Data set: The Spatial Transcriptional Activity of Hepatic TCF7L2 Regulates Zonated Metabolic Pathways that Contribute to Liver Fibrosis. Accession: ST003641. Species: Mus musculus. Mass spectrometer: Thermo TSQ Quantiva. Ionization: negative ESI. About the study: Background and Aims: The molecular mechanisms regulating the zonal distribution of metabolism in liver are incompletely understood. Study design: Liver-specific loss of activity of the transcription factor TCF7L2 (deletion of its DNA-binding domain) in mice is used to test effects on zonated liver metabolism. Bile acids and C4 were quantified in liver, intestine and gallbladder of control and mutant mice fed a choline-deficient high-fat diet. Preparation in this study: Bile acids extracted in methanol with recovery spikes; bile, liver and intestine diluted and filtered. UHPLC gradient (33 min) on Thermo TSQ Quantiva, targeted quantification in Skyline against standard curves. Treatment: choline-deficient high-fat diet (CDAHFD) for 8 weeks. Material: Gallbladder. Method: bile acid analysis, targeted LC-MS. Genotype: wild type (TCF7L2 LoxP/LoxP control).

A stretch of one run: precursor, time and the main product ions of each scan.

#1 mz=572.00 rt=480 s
# m/e  Relative
572.0000  1.00

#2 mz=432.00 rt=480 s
# m/e  Relative
432.0000  1.00

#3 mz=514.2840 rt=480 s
# m/e  Relative
514.2840  1.00

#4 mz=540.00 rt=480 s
# m/e  Relative
540.0000  1.00

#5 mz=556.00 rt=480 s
# m/e  Relative
556.0000  1.00

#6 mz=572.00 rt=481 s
# m/e  Relative
572.0000  1.00

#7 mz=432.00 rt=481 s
# m/e  Relative
432.0000  1.00

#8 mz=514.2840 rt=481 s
# m/e  Relative
514.2840  1.00

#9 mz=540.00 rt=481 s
# m/e  Relative
540.0000  1.00

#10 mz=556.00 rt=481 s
# m/e  Relative
556.0000  1.00

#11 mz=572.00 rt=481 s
# m/e  Relative
572.0000  1.00

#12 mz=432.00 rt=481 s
# m/e  Relative
432.0000  1.00
